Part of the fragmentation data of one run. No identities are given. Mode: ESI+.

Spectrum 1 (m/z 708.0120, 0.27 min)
84.083:12
89.106:11
124.994:12
127.038:17
231.059:11
292.042:11
293.057:17
348.072:12
365.086:13
377.073:13
385.060:14
399.101:15
417.127:18
453.101:12
455.105:54
456.114:15
498.658:14
519.996:19
527.646:14
541.006:12
543.005:13
549.116:14
582.011:27
602.021:100
603.031:14
608.172:12
622.025:22
665.951:15
668.994:12
669.987:11
685.972:14
688.008:41
689.999:35
692.018:16
705.986:35
708.008:55

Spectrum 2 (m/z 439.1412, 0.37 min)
98.983:13
130.052:8
131.975:8
145.052:9
158.969:8
164.017:10
173.041:9
177.005:9
187.022:10
202.108:9
206.045:8
210.031:8
215.013:8
215.048:9
229.948:9
237.054:9
249.020:12
266.934:10
267.945:8
288.337:10
300.033:9
312.173:12
322.067:9
323.961:9
330.922:9
335.954:8
337.994:8
338.872:8
343.193:12
344.893:9
357.365:10
370.331:9
374.217:11
390.866:10
421.139:11
439.143:100

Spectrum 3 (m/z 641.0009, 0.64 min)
85.028:23
201.002:14
212.925:16
221.984:19
245.945:15
246.994:17
269.043:15
288.917:14
312.928:20
350.007:23
350.398:16
355.054:15
370.874:18
383.041:16
419.219:15
422.000:21
427.387:15
436.802:15
449.378:14
455.981:14
458.910:15
486.893:15
511.801:13
517.999:16
526.865:13
545.138:17
548.015:18
549.324:14
555.056:15
562.004:17
582.000:22
593.751:14
602.024:100
602.396:15
603.021:54
637.977:18

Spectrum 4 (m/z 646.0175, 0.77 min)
211.061:9
275.945:11
281.021:13
309.949:8
340.906:9
343.079:7
345.081:11
355.073:7
359.239:8
393.216:9
398.842:8
405.417:9
408.718:9
442.412:9
447.146:7
451.052:6
454.466:11
462.849:7
481.760:7
493.332:6
512.795:7
516.326:8
526.349:8
528.962:8
529.808:8
531.457:8
538.847:6
538.926:7
540.996:7
556.105:9
578.015:16
604.735:8
622.023:6
624.003:6
644.011:100
646.027:7

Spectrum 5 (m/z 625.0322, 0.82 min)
269.937:1
287.948:1
289.943:2
329.957:1
331.953:2
351.959:2
353.953:1
393.969:4
413.976:2
415.971:2
455.987:3
457.982:1
475.991:3
477.988:7
478.986:1
540.005:14
541.008:3
558.015:4
559.018:2
622.028:100
623.030:31

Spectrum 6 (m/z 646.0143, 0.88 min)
154.981:7
253.055:6
291.044:6
299.025:6
305.964:5
317.031:5
347.067:7
361.277:10
369.876:8
380.993:7
384.848:7
396.088:7
418.844:6
433.463:11
443.919:10
444.795:5
456.829:5
458.863:11
462.913:6
470.908:5
479.881:5
480.905:5
492.850:10
497.651:5
500.885:7
508.343:9
514.733:6
565.952:6
599.150:6
603.533:5
607.800:9
621.978:5
622.033:7
644.008:100
644.107:5
646.017:5

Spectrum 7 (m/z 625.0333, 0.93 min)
269.938:1
274.932:1
287.945:2
289.944:1
290.929:1
292.923:1
311.947:1
331.954:2
351.959:2
353.954:1
373.965:1
393.970:3
413.975:3
415.973:2
455.986:3
456.991:1
457.982:1
475.991:4
477.989:7
478.987:2
540.005:14
541.008:3
558.014:5
559.018:1
622.028:100
623.030:35

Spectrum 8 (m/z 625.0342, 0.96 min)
125.992:1
269.938:1
287.946:1
290.927:1
291.939:1
311.944:1
329.956:1
331.954:3
333.949:2
351.960:2
352.945:1
353.955:1
373.964:1
393.969:4
394.976:1
413.975:3
415.972:3
455.986:3
457.981:2
475.993:4
476.995:2
477.987:5
478.986:1
540.005:16
541.007:3
558.015:6
559.018:1
622.029:100
623.031:33

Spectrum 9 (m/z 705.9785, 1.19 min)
171.117:11
354.264:12
384.022:14
388.202:13
404.257:15
413.936:11
475.957:11
478.989:10
481.259:11
495.998:11
500.845:10
512.759:19
518.005:12
521.980:12
522.716:11
532.814:10
535.958:10
544.488:11
545.565:12
561.986:11
582.020:28
582.133:10
590.713:12
602.021:45
602.108:12
603.023:11
622.020:19
622.072:13
637.976:11
638.453:10
644.012:39
657.984:13
673.839:10
685.969:19
686.048:10
705.979:100

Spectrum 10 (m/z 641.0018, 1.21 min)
84.046:17
149.970:15
186.960:16
208.960:12
270.951:11
282.981:15
285.179:12
306.953:13
308.002:11
317.006:15
318.995:14
382.909:19
397.138:12
400.134:14
409.953:13
420.441:12
435.975:12
459.988:13
501.882:13
505.970:15
506.888:12
510.286:15
514.742:14
517.998:36
540.003:18
542.034:13
553.834:13
562.000:15
581.889:12
582.008:14
602.018:100
603.023:18
605.469:13
622.026:16
636.641:11
638.217:15

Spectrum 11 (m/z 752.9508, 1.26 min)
129.052:100
130.059:13
134.076:8
166.999:9
236.977:9
301.139:11
331.957:10
393.919:11
409.812:8
440.933:9
473.860:12
478.984:10
483.901:9
491.876:13
496.481:9
524.904:8
529.794:9
539.996:12
564.884:10
571.923:9
582.023:15
596.734:9
597.327:10
602.009:18
602.027:13
622.029:17
644.002:13
686.006:9
705.456:9
705.977:31
706.974:12
709.936:20
711.945:18
712.920:10
729.940:22
731.924:14

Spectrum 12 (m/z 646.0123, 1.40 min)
172.096:8
233.112:9
288.979:6
307.908:8
311.007:13
311.158:7
311.937:10
320.976:9
324.018:8
330.897:8
345.237:7
352.948:9
359.228:6
360.926:10
375.780:6
382.835:7
398.204:6
459.788:8
480.805:7
482.887:9
494.945:9
498.871:6
501.246:8
502.435:11
504.777:7
524.490:6
539.988:9
549.091:7
550.335:8
582.026:7
585.967:7
590.964:9
602.005:11
619.942:6
622.027:10
644.008:100

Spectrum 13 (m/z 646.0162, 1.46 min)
187.020:9
259.807:7
303.888:8
320.012:9
324.244:10
327.826:7
346.945:10
358.230:9
360.186:9
376.026:10
416.975:7
442.793:10
444.849:10
454.050:7
455.479:10
465.226:8
473.829:7
475.831:7
496.888:7
498.898:8
503.973:7
508.801:8
511.450:7
518.841:10
530.811:9
549.142:9
549.682:8
555.042:10
575.432:8
587.624:7
602.019:9
605.092:7
621.482:7
623.059:8
644.011:100
646.012:7

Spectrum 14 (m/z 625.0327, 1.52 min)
247.932:1
287.948:1
289.944:2
290.928:1
291.938:1
329.958:1
331.953:2
333.948:1
351.960:2
391.974:1
393.970:4
395.965:1
413.975:3
415.972:2
455.986:4
457.985:2
475.992:3
477.989:6
478.990:1
540.005:17
541.009:4
558.015:5
559.015:1
622.028:100
623.030:31

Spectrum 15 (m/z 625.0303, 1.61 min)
125.991:1
247.932:1
269.937:1
289.942:2
290.927:1
292.922:1
329.957:2
331.953:2
351.959:2
373.964:2
393.970:4
413.974:3
415.972:3
455.985:4
457.983:1
475.992:5
477.988:6
478.990:2
540.005:15
541.008:4
558.015:6
622.029:100
623.031:33
625.035:1

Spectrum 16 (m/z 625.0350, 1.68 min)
125.993:1
247.933:1
289.943:2
291.939:1
329.958:2
331.953:3
333.950:1
351.959:2
353.954:1
373.961:1
393.969:4
413.976:2
415.972:2
455.986:3
456.989:1
457.981:1
475.993:5
477.989:5
478.988:2
540.005:14
541.007:4
558.016:5
559.018:2
622.029:100
623.031:34

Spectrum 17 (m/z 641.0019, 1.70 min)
214.957:15
223.907:24
248.925:17
268.919:15
271.000:18
280.948:15
294.872:15
300.980:26
314.904:21
317.998:16
327.161:16
336.986:16
366.922:15
413.944:15
418.381:17
418.865:18
420.918:18
447.423:27
453.987:18
454.754:18
455.038:20
457.979:24
461.067:23
471.176:16
473.786:23
477.984:16
491.007:16
500.760:16
506.587:19
562.005:15
582.019:42
584.020:15
602.021:100
603.029:20
622.027:26
637.968:18

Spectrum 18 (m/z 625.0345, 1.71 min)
204.973:1
245.937:1
267.939:1
269.937:2
287.946:1
289.943:2
290.927:2
309.949:1
329.962:1
331.953:3
349.963:1
351.958:2
353.954:2
373.962:1
391.977:1
393.969:4
413.976:4
415.971:3
455.987:4
457.982:1
475.993:4
476.995:1
477.989:7
478.992:1
540.005:15
541.006:4
558.015:5
559.020:1
622.028:100
623.030:36

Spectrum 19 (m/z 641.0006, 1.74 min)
177.018:15
192.947:19
267.991:15
282.175:15
307.999:24
355.211:14
362.408:15
369.944:14
373.963:18
389.280:13
408.714:22
414.785:21
424.806:16
425.856:16
437.987:14
438.282:14
441.334:22
455.977:16
458.339:15
459.255:14
460.978:14
475.124:15
475.982:16
502.002:13
505.836:15
518.076:14
518.809:15
540.000:16
556.724:16
575.241:22
577.322:18
582.022:15
583.015:14
593.286:14
602.017:100
603.036:19

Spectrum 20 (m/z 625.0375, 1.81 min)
125.992:1
247.932:1
269.936:1
287.944:1
289.941:3
290.928:1
291.938:1
292.922:1
309.950:1
329.956:1
331.952:3
351.959:2
353.955:2
373.964:1
393.971:5
395.966:1
413.976:3
414.973:1
415.973:2
455.987:4
457.983:2
475.993:4
477.988:6
478.990:2
540.005:14
541.008:4
558.016:6
559.018:2
622.028:100
623.031:36

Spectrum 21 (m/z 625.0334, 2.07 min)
204.974:1
245.937:1
247.932:1
269.936:1
274.931:1
287.947:2
289.943:2
331.953:3
333.950:1
351.957:2
353.957:1
373.964:1
393.970:4
395.965:1
413.977:3
415.971:3
455.987:4
457.980:1
475.993:4
476.995:1
477.988:8
478.991:1
540.005:17
541.008:4
558.016:6
559.020:1
622.029:100
623.031:40

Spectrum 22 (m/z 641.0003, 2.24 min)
102.971:18
109.027:16
138.984:18
186.968:17
248.973:18
258.920:21
266.983:15
295.211:19
297.051:18
301.022:17
311.933:23
313.075:16
316.932:19
330.915:23
352.952:16
354.942:22
379.117:18
382.034:18
435.108:17
438.161:16
452.002:20
456.001:19
482.935:25
490.963:22
495.219:23
516.946:16
517.994:19
539.023:18
555.426:18
562.000:25
576.983:19
582.016:23
584.044:19
602.017:100
603.023:53
603.118:24

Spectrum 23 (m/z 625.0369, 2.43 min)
204.976:1
269.938:1
287.947:1
289.945:2
291.938:1
331.953:2
351.957:2
353.953:1
373.962:1
393.971:3
413.977:3
415.971:2
455.987:3
457.984:1
475.993:4
477.988:6
478.988:1
540.004:16
541.007:4
558.016:4
559.018:1
622.029:100
623.031:33
625.030:1

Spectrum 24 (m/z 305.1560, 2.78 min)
101.059:7
112.994:9
113.068:9
131.006:9
147.980:11
158.093:8
164.988:7
168.988:9
172.973:7
173.052:7
176.123:8
176.942:8
181.022:7
183.031:8
184.973:9
191.981:8
197.039:8
203.031:7
208.022:7
208.866:10
220.024:10
220.868:9
222.090:10
225.030:9
234.999:10
235.938:8
244.914:7
245.923:10
247.125:8
248.979:7
258.115:10
258.901:7
262.928:8
263.924:9
268.115:10
305.156:100

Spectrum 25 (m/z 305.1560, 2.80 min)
107.045:7
109.027:11
110.069:13
126.942:8
128.991:12
132.959:10
140.951:8
141.000:10
147.010:9
149.926:11
153.987:8
154.946:9
155.001:7
157.099:12
159.991:10
169.933:10
172.986:9
185.127:10
187.036:9
202.867:9
209.015:8
221.069:9
234.934:16
240.883:10
241.924:11
243.029:10
244.131:8
247.153:7
260.092:9
262.123:10
272.324:9
276.857:8
280.981:9
287.966:8
303.139:7
305.156:100

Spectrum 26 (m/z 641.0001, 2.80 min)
107.049:11
133.054:11
149.985:9
201.047:9
209.047:10
216.146:13
265.945:10
288.986:11
290.939:12
308.944:11
320.001:9
322.085:9
328.006:11
329.958:9
331.950:9
360.163:9
375.102:9
382.963:9
385.211:11
397.965:10
416.847:11
420.885:9
426.866:12
454.945:9
460.159:12
460.897:11
490.866:10
500.369:9
518.010:14
540.012:9
563.009:9
602.021:100
603.022:13
617.962:11
637.955:9
639.403:11

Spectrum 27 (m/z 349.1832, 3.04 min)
129.104:8
133.007:12
139.996:9
144.000:8
145.100:9
157.019:12
162.049:8
169.133:9
170.945:8
171.093:9
172.098:13
177.140:8
182.082:10
187.117:8
189.012:8
193.024:10
196.928:8
209.130:10
220.027:9
227.114:9
227.851:8
227.944:9
247.122:11
247.931:12
254.928:8
259.143:10
260.830:10
264.908:10
272.009:10
283.111:8
296.941:8
303.954:8
305.380:9
325.067:11
327.168:8
349.183:100

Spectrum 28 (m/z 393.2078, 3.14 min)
98.979:12
100.024:10
100.080:13
112.975:9
136.078:10
136.992:9
149.028:9
153.061:11
169.102:9
191.082:9
199.004:9
207.016:9
212.858:9
216.083:13
228.978:14
240.090:16
276.917:11
283.975:9
286.985:9
287.015:11
290.923:9
297.983:14
306.998:9
307.152:10
308.987:10
309.143:10
311.248:9
316.907:9
326.000:11
331.954:11
336.873:10
363.199:10
364.003:11
376.937:9
393.207:100

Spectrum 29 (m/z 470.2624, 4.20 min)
82.073:10
107.090:9
126.091:13
147.075:10
149.144:11
161.066:12
161.096:10
166.085:11
173.102:10
179.146:9
180.099:15
185.021:13
196.116:10
210.957:16
213.154:11
214.133:9
225.123:11
228.867:11
229.132:10
237.103:9
272.145:13
277.278:11
284.153:12
327.177:11
329.221:9
332.026:11
334.112:9
344.176:14
345.179:100
346.185:23
359.108:10
376.053:11
380.745:12
383.082:10
413.300:11
470.263:49

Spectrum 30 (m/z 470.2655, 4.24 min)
86.061:14
105.069:16
108.082:13
110.072:23
121.104:13
141.114:13
166.089:16
172.093:12
173.095:16
174.037:12
212.963:12
216.119:14
220.936:11
221.087:13
234.054:12
241.918:12
271.196:16
277.019:13
286.157:12
286.948:13
287.946:14
301.155:22
304.096:12
344.173:14
345.178:100
346.184:22
351.230:12
352.821:12
358.084:13
378.277:12
380.322:16
381.140:12
395.158:13
416.451:13
435.070:12
470.263:69

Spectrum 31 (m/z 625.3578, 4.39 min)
267.938:1
289.942:1
290.926:1
331.953:3
351.958:1
373.962:1
393.969:3
413.978:2
415.972:2
455.985:2
456.991:1
468.246:2
475.993:3
477.988:5
540.004:13
541.008:3
542.011:1
558.015:4
559.016:1
593.329:1
622.029:100
623.031:28

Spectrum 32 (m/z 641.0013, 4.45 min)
87.047:20
100.973:19
161.134:15
213.064:15
216.102:18
229.933:16
231.089:14
286.106:17
287.066:17
293.944:15
309.274:15
323.020:17
367.154:19
374.971:17
380.438:15
453.038:17
453.906:15
464.262:23
468.555:14
471.210:18
476.100:24
487.199:19
491.474:16
500.253:17
505.997:15
513.101:14
523.061:15
547.229:15
548.518:16
562.010:18
582.009:40
601.459:15
602.020:100
604.026:20
623.044:20
640.998:18

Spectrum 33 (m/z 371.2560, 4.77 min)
91.056:47
93.076:50
100.973:100
107.086:54
129.075:78
135.111:64
142.081:54
164.004:52
171.116:60
176.157:49
185.137:58
199.151:57
215.140:46
229.921:63
244.934:71
247.932:79
261.188:57
265.941:54
271.926:50
311.947:54
313.200:58
353.960:53
355.951:65
371.252:51

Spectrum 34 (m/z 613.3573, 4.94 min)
87.045:7
101.057:6
102.070:7
124.081:6
133.046:6
133.085:5
134.087:5
139.031:5
146.094:5
170.093:6
177.113:9
180.102:100
181.105:16
188.101:9
217.096:5
237.970:6
240.117:5
262.174:5
289.161:11
291.112:5
306.183:5
308.271:5
360.805:6
404.193:5
413.968:5
440.900:5
471.413:6
474.266:5
483.275:5
494.958:5
498.285:6
502.559:5
525.287:5
529.794:5
578.292:5
613.348:8

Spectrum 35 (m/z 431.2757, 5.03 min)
101.059:6
135.120:6
144.086:7
144.107:5
145.104:8
154.051:5
154.074:4
159.114:12
161.097:5
169.102:8
172.119:6
174.136:5
181.097:5
201.160:9
205.119:5
207.961:5
227.178:5
231.086:4
232.148:5
243.175:4
254.200:5
255.210:6
257.853:6
309.242:4
310.260:7
317.127:5
318.179:4
355.265:13
356.271:6
368.886:5
370.285:5
412.307:5
413.302:7
417.242:7
429.259:9
431.275:100

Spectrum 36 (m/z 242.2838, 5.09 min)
54.969:8
84.053:11
87.042:9
92.108:8
98.977:9
100.113:29
101.007:10
101.949:9
120.082:7
128.159:7
130.160:13
131.158:10
132.092:8
137.069:7
139.999:9
141.069:12
142.084:7
142.159:100
143.161:21
145.100:8
148.053:8
149.985:8
153.032:11
154.074:9
173.007:7
179.146:9
184.202:23
185.211:7
186.223:46
187.224:27
190.231:8
214.984:9
215.126:10
224.190:8
237.043:8
242.283:67

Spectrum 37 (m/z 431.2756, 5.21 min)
83.050:8
89.060:9
103.053:9
107.084:9
126.095:13
127.081:9
128.065:8
131.084:7
135.121:25
145.100:16
147.120:14
149.100:9
159.116:13
175.147:9
177.127:12
183.117:7
199.070:7
201.163:12
221.152:8
268.212:8
280.205:8
287.184:10
294.937:7
296.110:9
335.233:13
337.244:8
351.292:7
355.261:9
369.103:7
373.272:13
397.313:9
411.229:11
413.301:9
417.233:9
429.257:12
431.276:100

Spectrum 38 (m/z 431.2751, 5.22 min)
91.058:12
95.090:9
101.023:7
122.025:8
123.046:7
132.087:14
133.102:10
140.998:8
145.104:8
149.133:13
155.060:7
161.133:8
167.109:8
173.132:9
179.018:8
187.135:7
209.939:7
210.054:8
211.147:7
219.099:8
224.893:7
248.947:7
255.061:7
267.223:7
311.915:7
313.871:8
321.272:7
331.345:10
338.100:9
339.073:8
352.145:8
355.261:8
360.250:9
383.827:7
429.259:15
431.274:100

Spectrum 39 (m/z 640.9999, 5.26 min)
108.082:14
140.996:14
159.014:13
167.091:13
169.120:14
182.010:14
283.262:13
295.190:14
297.991:16
313.075:15
318.981:14
321.910:16
331.849:13
361.171:15
396.187:16
422.821:13
428.984:15
461.806:13
463.521:13
464.013:16
466.213:16
480.177:13
500.011:15
507.801:19
512.845:13
516.277:15
516.516:14
547.169:15
556.148:14
557.194:14
559.204:14
599.389:13
601.176:14
602.019:100
603.019:16
622.027:20

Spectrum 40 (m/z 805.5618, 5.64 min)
135.117:3
149.135:3
161.132:3
167.104:2
195.139:2
203.180:2
247.170:2
257.222:1
261.185:2
275.202:2
289.223:2
321.261:2
339.267:3
355.264:3
356.271:2
357.277:49
358.283:14
359.284:3
411.250:2
412.246:2
413.265:100
414.268:22
415.280:61
416.285:10
431.246:8
432.248:4
433.279:3
449.256:24
450.260:7
465.250:2
467.271:2
771.519:2
787.520:3
788.513:3
789.527:2
803.515:3

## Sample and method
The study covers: Homo sapiens, Rattus norvegicus
Acquired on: maXis
Preparation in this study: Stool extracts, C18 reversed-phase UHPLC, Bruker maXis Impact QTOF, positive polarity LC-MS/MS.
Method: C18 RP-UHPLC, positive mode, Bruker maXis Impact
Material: stool
Dataset: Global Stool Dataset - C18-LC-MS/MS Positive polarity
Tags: Stool
Accession: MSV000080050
